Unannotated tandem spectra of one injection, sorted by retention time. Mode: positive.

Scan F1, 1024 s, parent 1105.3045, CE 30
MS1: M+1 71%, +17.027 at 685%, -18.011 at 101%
80.0390 ... 61.6% | 102.8964 ... 73.7% | 110.0841 ... 66.7% | 120.9909 ... 76.2% | 130.0800 ... 64.6% | 149.9562 ... 67.8% | 300.9721 ... 84.3% | 457.3646 ... 71.4% | 464.4185 ... 69.4% | 487.9351 ... 81.7% | 699.5102 ... 100.0% | 958.7216 ... 77.8%

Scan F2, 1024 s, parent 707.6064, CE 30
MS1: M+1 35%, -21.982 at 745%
69.0452 ... 3.9% | 96.0185 ... 2.6% | 221.1591 ... 2.9% | 553.4326 ... 3.1% | 707.6029 ... 100.0%

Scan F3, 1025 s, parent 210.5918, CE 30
61.9730 ... 27.1% | 95.8738 ... 25.0% | 110.9662 ... 24.9% | 128.0193 ... 100.0% | 147.0501 ... 49.2% | 149.0596 ... 54.1% | 151.0915 ... 25.1% | 161.8895 ... 26.2% | 168.0766 ... 35.2%

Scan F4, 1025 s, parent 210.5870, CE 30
56.9055 ... 27.7% | 67.9089 ... 25.5% | 73.0058 ... 29.6% | 95.0858 ... 45.8% | 105.0033 ... 38.4% | 110.0088 ... 47.0% | 128.0191 ... 100.0% | 147.0501 ... 86.3% | 149.0595 ... 72.9% | 168.0765 ... 69.0% | 193.1331 ... 34.1%

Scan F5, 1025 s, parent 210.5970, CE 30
83.9413 ... 22.5% | 110.0086 ... 39.6% | 128.0191 ... 100.0% | 147.0499 ... 48.8% | 149.0593 ... 86.7% | 153.8658 ... 21.4% | 168.0767 ... 53.5% | 170.0659 ... 48.6%

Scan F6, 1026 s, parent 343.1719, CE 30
93.9363 ... 14.3% | 102.9870 ... 17.0% | 105.0337 ... 59.8% | 133.0543 ... 17.4% | 163.0751 ... 100.0% | 211.0938 ... 23.5% | 211.1078 ... 16.0% | 211.8507 ... 62.3% | 211.8649 ... 80.0% | 241.0673 ... 21.2% | 283.1150 ... 37.9% | 296.8703 ... 15.2% | 301.0578 ... 30.4% | 301.1248 ... 27.3% | 304.9923 ... 17.6% | 343.1713 ... 49.3%

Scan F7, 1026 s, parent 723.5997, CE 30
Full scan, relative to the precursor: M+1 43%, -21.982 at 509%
59.0610 ... 1.1% | 60.0812 ... 1.6% | 61.0502 ... 0.9% | 77.9296 ... 0.9% | 79.8882 ... 1.0% | 83.0606 ... 1.1% | 162.8456 ... 1.1% | 211.2659 ... 1.2% | 236.1684 ... 1.1% | 255.0243 ... 1.0% | 365.9105 ... 1.1% | 495.2646 ... 2.9% | 527.2462 ... 0.9% | 543.8921 ... 1.0% | 575.0648 ... 1.0% | 701.4883 ... 1.7% | 723.5994 ... 100.0%

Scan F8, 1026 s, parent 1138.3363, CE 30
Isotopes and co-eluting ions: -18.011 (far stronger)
97.0762 ... 100.0% | 98.0796 ... 9.0% | 98.8935 ... 3.2% | 174.1909 ... 4.4% | 240.8813 ... 3.3% | 425.2778 ... 3.2% | 578.0209 ... 3.6% | 685.0331 ... 4.2% | 779.2517 ... 3.3% | 841.4504 ... 3.7%

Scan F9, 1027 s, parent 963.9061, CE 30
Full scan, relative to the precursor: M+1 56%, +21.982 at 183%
83.0860 ... 2.7% | 100.1122 ... 39.9% | 364.3563 ... 25.3% | 381.3547 ... 4.1% | 381.3829 ... 100.0% | 645.6271 ... 33.7%

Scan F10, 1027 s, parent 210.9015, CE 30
86.9933 ... 17.8% | 105.0034 ... 18.4% | 105.0337 ... 13.2% | 110.0088 ... 19.0% | 128.0190 ... 100.0% | 146.0302 ... 15.1% | 147.0502 ... 49.5% | 149.0595 ... 52.0% | 151.0750 ... 12.0% | 170.0655 ... 15.1%

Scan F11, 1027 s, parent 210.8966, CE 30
53.0037 ... 15.9% | 69.0451 ... 15.6% | 86.9930 ... 25.0% | 105.0034 ... 41.8% | 105.0335 ... 27.7% | 109.0045 ... 14.0% | 110.0087 ... 30.6% | 128.0190 ... 100.0% | 147.0500 ... 53.4% | 149.0595 ... 53.2% | 149.1852 ... 14.2%

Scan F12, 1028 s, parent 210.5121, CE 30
95.9554 ... 23.9% | 128.0193 ... 66.5% | 147.0500 ... 41.9% | 149.0597 ... 49.7% | 168.0767 ... 100.0% | 193.1335 ... 57.8% | 202.9258 ... 27.1%

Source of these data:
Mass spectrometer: Thermo Q Exactive HF-X Orbitrap
Method: reversed phase C30, polarity switching
Run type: pooled QC
Sample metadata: chromatography: Reversed phase; Thermo Accucore C30 (150 x 2.1 mm, 2.6 µm); sample source: Plasma VLDL Fraction; material: Blood (plasma)
Project: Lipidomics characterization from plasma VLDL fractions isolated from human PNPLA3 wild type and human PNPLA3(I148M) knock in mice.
